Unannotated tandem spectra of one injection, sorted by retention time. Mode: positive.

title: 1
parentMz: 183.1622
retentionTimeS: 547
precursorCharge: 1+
productMz: [56.9429,57.0706,72.9378,74.0970,90.9482,97.9694,102.9484,105.0339,113.9639,114.9484,131.9744,132.9592,141.9590,148.9771,154.9904,155.9749,159.9693,177.9571]
intensity: [134,75,328,639,145,97,74,810,999,47,452,65,136,46,59,182,290,80]

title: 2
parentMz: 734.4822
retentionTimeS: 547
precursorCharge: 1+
productMz: [57.0707,74.0970,102.1354,127.0563,147.1859,183.1622,184.1651,185.1592,294.2253,303.3367]
intensity: [42,999,30,34,103,455,61,452,50,96]

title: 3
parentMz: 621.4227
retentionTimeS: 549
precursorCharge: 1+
productMz: [74.0970,147.1856,183.1624,185.1594,220.1644]
intensity: [999,103,523,117,64]

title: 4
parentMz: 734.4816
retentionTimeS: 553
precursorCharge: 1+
productMz: [74.0970,147.1853,183.1620,185.1589,223.0820,223.1034,237.1615,294.2241,303.3325,569.4066]
intensity: [999,113,444,447,34,70,31,44,41,37]

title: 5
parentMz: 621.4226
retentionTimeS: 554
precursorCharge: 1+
productMz: [74.0970,147.1853,183.1621,185.1595]
intensity: [999,76,466,106]

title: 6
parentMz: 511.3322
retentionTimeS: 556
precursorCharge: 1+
productMz: [70.9867,74.0970,75.1003,120.9093,155.0166,203.1429,219.1747,249.1367,264.1611,273.1412,292.1574,500.1696,511.3323]
intensity: [31,178,40,32,31,36,228,46,97,36,214,37,999]

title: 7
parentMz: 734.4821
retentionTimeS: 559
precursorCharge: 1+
productMz: [57.0707,59.0498,74.0970,142.9479,147.1853,183.1624,184.1656,185.1590,220.2217,220.2472,227.0698,294.2234,647.9869]
intensity: [43,49,999,32,95,540,33,413,63,91,32,49,35]

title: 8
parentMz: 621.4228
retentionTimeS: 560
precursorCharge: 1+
productMz: [74.0970,147.1855,183.1623,185.1594,220.9320]
intensity: [999,80,535,103,41]

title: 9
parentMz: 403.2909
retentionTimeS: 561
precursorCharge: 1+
productMz: [57.0705,66.9473,74.0970,75.1002,147.1850,183.1614,185.1590,283.2647,284.2671,375.1675,398.1835]
intensity: [39,30,999,33,45,109,55,39,191,102,57]

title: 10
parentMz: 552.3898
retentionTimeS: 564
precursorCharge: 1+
productMz: [57.0706,74.0970,82.8764,191.1450,200.1896,211.9753,222.8566,269.1892,292.2809,354.2547]
intensity: [121,999,50,48,49,53,61,85,50,60]

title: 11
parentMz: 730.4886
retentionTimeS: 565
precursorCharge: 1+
productMz: [74.0970,147.1854,183.1622,185.1590,217.0120,217.0388,292.2274]
intensity: [878,151,999,164,60,107,61]

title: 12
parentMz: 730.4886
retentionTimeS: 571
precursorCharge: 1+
productMz: [74.0970,147.1855,183.1622,185.1592,217.0177,217.0439,292.2288]
intensity: [999,117,847,159,105,50,37]

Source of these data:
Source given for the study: environmental samples
MS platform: Q Exactive
Method: LC-MS/MS positive mode, Q Exactive
Setting: shipboard incubation experiment
Material: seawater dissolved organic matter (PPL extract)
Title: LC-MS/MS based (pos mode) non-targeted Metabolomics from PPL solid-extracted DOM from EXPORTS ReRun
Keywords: dom, EXPORTS, Marine Metabolomics
MassIVE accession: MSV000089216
